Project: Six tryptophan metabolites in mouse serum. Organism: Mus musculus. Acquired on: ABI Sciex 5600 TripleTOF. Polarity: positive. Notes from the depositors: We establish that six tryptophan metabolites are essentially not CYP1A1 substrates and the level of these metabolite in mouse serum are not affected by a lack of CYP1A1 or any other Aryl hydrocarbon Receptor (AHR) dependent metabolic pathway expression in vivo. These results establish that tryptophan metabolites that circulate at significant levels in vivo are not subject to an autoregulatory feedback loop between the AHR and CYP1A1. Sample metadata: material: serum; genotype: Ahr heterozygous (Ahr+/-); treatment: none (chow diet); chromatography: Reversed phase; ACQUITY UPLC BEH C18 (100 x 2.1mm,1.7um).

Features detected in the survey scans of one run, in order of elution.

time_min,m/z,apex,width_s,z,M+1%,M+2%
13.56,507.2579,9.1e2,18,-,-,-
13.56,594.3735,9.0e2,13,-,-,-
13.56,759.5577,8.6e2,18,-,-,-
13.56,506.3559,8.5e2,26,-,-,-
13.56,878.5638,8.2e2,18,-,-,-
13.56,435.3040,7.7e2,28,-,-,-
13.56,430.3738,4.8e2,18,-,-,-
13.56,763.6007,4.3e2,23,-,-,-
13.56,124.0858,4.1e2,57,-,-,-
13.60,319.2265,2.0e3,18,-,-,-
13.60,535.3217,1.7e3,18,-,-,-
13.60,769.5525,1.4e3,16,-,-,-
13.60,830.5679,8.3e2,28,-,-,-
13.60,425.3050,8.2e2,21,-,-,-
13.60,701.5590,8.1e2,39,-,-,-
13.60,772.6164,7.7e2,28,-,-,-
13.64,538.4214,2.0e3,13,1,37,-
13.64,472.3121,1.6e3,13,-,-,-
13.64,666.4100,8.3e2,13,-,-,-
13.69,813.6216,2.0e3,52,-,-,-
13.69,660.3067,1.4e3,41,-,-,-
13.69,790.5466,1.2e3,18,-,-,-
13.69,534.3621,1.1e3,13,-,-,-
13.69,631.3624,9.5e2,10,-,-,-
13.69,621.4175,8.8e2,16,-,-,-
13.69,818.5614,8.4e2,31,-,-,-
13.69,641.9230,7.8e2,10,-,-,-
13.69,704.4124,6.5e2,21,-,-,-
13.73,778.5336,1.9e3,21,-,-,-
13.73,838.6285,1.4e3,36,-,-,-
13.73,828.5460,1.2e3,41,-,-,-
13.73,762.5979,1.2e3,23,-,-,-
13.73,855.5618,1.1e3,8,-,-,-
13.73,836.6050,8.3e2,10,-,-,-
13.73,589.3832,7.4e2,10,-,-,-
13.77,678.4668,2.2e3,18,-,-,-
13.77,497.3385,1.7e3,26,-,-,-
13.86,457.3342,2.3e3,13,-,-,-
13.86,650.4000,1.9e3,28,-,-,-
13.86,649.4373,8.4e2,16,-,-,-
13.86,825.6153,6.3e2,26,-,-,-
13.94,407.8477,1.3e3,41,-,-,-
13.99,524.3680,2.4e3,26,-,-,-
13.99,758.5582,2.4e3,39,-,-,-
13.99,636.3872,2.4e3,36,-,-,-
13.99,580.3585,2.2e3,44,-,-,-
13.99,325.2161,1.3e3,28,-,-,-
13.99,598.3696,8.9e2,13,-,-,-
14.03,580.3665,1.2e3,23,-,-,-
14.03,624.3856,9.0e2,16,-,-,-
14.07,295.2265,1.5e3,13,-,-,-
14.07,934.5261,1.2e3,34,-,-,-
14.07,792.5485,9.8e2,18,-,-,-
14.07,678.4521,9.7e2,18,-,-,-
14.07,864.5588,8.9e2,13,-,-,-
14.12,670.4320,8.0e2,16,-,-,-
14.12,825.5554,7.8e2,16,-,-,-
14.16,846.5442,2.1e3,16,-,-,-
14.16,526.2931,1.8e3,10,-,-,-
14.16,786.5937,1.2e3,57,-,-,-
14.16,564.3572,1.2e3,16,-,-,-
14.16,483.2977,1.1e3,16,-,-,-
14.16,677.4269,1.0e3,10,-,-,-
14.20,779.5358,1.7e3,8,-,-,-
14.20,834.5888,1.4e3,18,-,-,-
14.25,730.5402,1.9e3,23,-,-,-
14.25,634.4275,1.0e3,13,-,-,-
14.25,764.5113,8.4e2,8,-,-,-
14.29,397.2151,1.9e3,16,-,-,-
14.29,661.3150,1.4e3,13,-,-,-
14.29,691.4443,1.4e3,26,-,-,-
14.29,445.3656,1.4e3,41,-,-,-
14.38,267.6471,2.3e3,23,-,-,-
14.38,717.5563,1.5e3,16,-,-,-
14.42,676.4221,2.2e3,18,-,-,-
14.42,567.8885,1.7e3,10,-,-,-
14.42,903.5405,1.5e3,16,-,-,-
14.46,395.2210,2.1e3,23,-,-,-
14.46,564.3582,1.0e3,10,-,-,-
14.46,395.3301,9.0e2,36,-,-,-
14.51,662.9445,5.6e2,23,-,-,-
14.55,469.1832,2.2e3,21,-,-,-
14.59,502.2907,1.8e3,8,-,-,-
14.59,794.5256,7.7e2,21,-,-,-
14.63,640.9305,2.0e3,18,2,42,-
14.63,503.5016,1.5e3,23,-,-,-
14.63,643.4090,1.3e3,16,-,-,-
14.63,822.5626,1.3e3,8,-,-,-
14.63,782.3429,1.2e3,28,-,-,-
14.63,502.4976,1.1e3,34,-,-,-
14.63,680.4157,9.5e2,10,-,-,-
14.63,436.3051,9.1e2,21,-,-,-
14.63,566.4177,6.9e2,13,-,-,-
14.63,641.9227,6.5e2,13,-,-,-
14.68,848.5535,2.3e3,16,-,-,-
14.68,792.5638,1.6e3,8,-,-,-
14.68,435.3052,1.5e3,36,-,-,-
14.68,664.4199,1.4e3,10,-,-,-
14.68,824.6127,1.3e3,18,-,-,-
14.68,731.5381,1.2e3,18,-,-,-
14.68,744.4411,8.0e2,16,-,-,-
14.68,353.1581,6.2e2,28,-,-,-
14.68,118.0856,4.0e2,23,-,-,-
14.72,352.2901,1.3e3,44,-,-,-
14.72,785.5793,1.0e3,18,-,-,-
14.72,650.4326,9.0e2,36,-,-,-
14.72,637.3936,8.1e2,16,1,55,-
14.72,620.3953,7.0e2,18,-,-,-
14.72,339.1837,6.5e2,16,-,-,-
14.72,523.8611,6.2e2,16,-,-,-
14.72,413.7833,5.3e2,44,-,-,-
14.72,833.5726,5.1e2,44,-,-,-
14.72,370.3554,4.0e2,13,-,-,-
14.76,805.5456,1.3e3,21,-,-,-
14.76,333.2780,7.5e2,10,-,-,-
14.76,618.9190,6.5e2,26,-,-,-
14.76,870.5450,5.4e2,26,-,-,-
14.76,735.9933,4.5e2,16,-,-,-
14.81,580.3587,1.6e3,10,-,-,-
14.81,371.2638,8.7e2,21,-,-,-
14.81,380.2505,7.2e2,26,2,64,-
14.81,697.5219,5.0e2,28,-,-,-
14.81,402.2643,4.6e2,36,-,-,-
14.81,711.2697,4.4e2,23,-,-,-
14.85,829.5488,1.1e3,18,-,-,-
14.85,713.9823,5.9e2,16,-,-,-
14.85,596.9077,5.0e2,16,2,74,-
14.85,359.1508,3.8e2,31,-,-,-
14.85,692.4152,3.4e2,10,-,-,-
14.89,506.3251,2.3e3,16,-,-,-
14.89,284.2947,1.5e3,18,-,-,-
14.89,329.2704,1.1e3,31,-,-,-
14.89,319.2249,1.0e3,16,-,-,-
14.89,506.3592,9.2e2,31,-,-,-
14.89,691.9659,5.8e2,21,-,-,-
14.94,599.3863,7.2e2,16,-,-,-
14.94,726.4370,6.5e2,16,-,-,-
14.94,665.4249,6.0e2,18,-,-,-
14.94,349.2749,4.1e2,10,-,-,-
14.94,754.5384,3.8e2,16,-,-,-
14.98,283.6412,2.0e3,13,-,-,-
15.02,343.2256,1.6e3,18,-,-,-
15.02,672.4252,8.6e2,13,-,-,-
15.02,622.4049,8.4e2,26,-,-,-
15.02,654.4292,5.8e2,16,-,-,-
15.02,879.5305,5.8e2,28,-,-,-
15.02,662.4377,5.7e2,31,-,-,-
15.02,566.3798,4.7e2,13,-,-,-
15.02,666.4236,4.4e2,16,-,-,-
15.02,799.5590,3.8e2,23,-,-,-
15.02,443.3372,3.7e2,36,-,-,-
15.07,423.2512,2.0e3,36,1,28,42
15.07,902.5326,1.5e3,10,-,-,-
15.07,816.6359,8.4e2,28,-,-,-
15.07,482.2939,8.1e2,34,-,-,-
15.07,617.5116,6.6e2,60,-,-,-
15.07,126.9608,5.7e2,67,-,-,-
15.07,820.5741,5.3e2,23,-,-,-
15.07,876.5199,5.1e2,47,-,-,-
15.07,775.5627,4.7e2,31,-,-,-
15.07,606.3749,4.7e2,13,-,-,-
15.11,385.3366,1.0e3,28,-,-,-
15.11,792.5480,6.7e2,21,-,-,-
15.11,426.3159,4.8e2,13,-,-,-
15.11,766.5743,4.8e2,36,-,-,-
15.11,394.3373,3.4e2,34,-,-,-
15.11,69.9933,3.1e2,39,-,-,-
15.15,836.6097,1.0e3,39,-,-,-
15.15,639.4090,6.2e2,23,-,-,-
15.15,826.6232,5.9e2,36,-,-,-
15.15,872.5535,5.6e2,49,-,-,-
15.15,564.3543,5.2e2,34,-,-,-
15.15,742.5554,4.7e2,23,-,-,-
15.15,683.4394,4.4e2,26,-,-,-
15.15,727.4624,3.5e2,18,-,-,-
15.20,731.5754,9.7e2,28,-,-,-
15.20,886.5356,9.0e2,65,-,-,-
15.20,818.5753,8.2e2,39,-,-,-
15.20,397.3829,7.9e2,26,-,-,-
15.20,399.2502,7.4e2,13,-,-,-
15.20,687.5480,6.3e2,44,-,-,-
15.20,766.5655,5.7e2,44,-,-,-
15.24,835.6628,2.4e3,70,1,55,-
15.24,558.3519,1.7e3,10,-,-,-
15.24,466.2968,1.6e3,34,1,40,-
15.24,778.5337,1.6e3,26,1,67,-
15.24,247.2413,1.5e3,16,-,-,-
15.24,822.5921,1.5e3,26,1,49,-
15.24,339.1814,1.5e3,18,-,-,-
15.24,839.6318,1.3e3,52,-,-,-
15.24,608.3899,1.2e3,23,-,-,-
15.24,834.5949,1.2e3,39,-,-,-
15.24,846.5485,1.1e3,23,-,-,-
15.24,487.2975,9.2e2,47,-,-,-
15.24,844.5312,9.1e2,39,-,-,-
15.24,678.4355,9.1e2,16,1,69,-
15.24,285.2745,9.0e2,26,-,-,-
15.24,507.3300,7.8e2,28,-,-,-
15.24,838.5567,7.5e2,44,-,-,-
15.24,467.2980,6.7e2,21,-,-,-
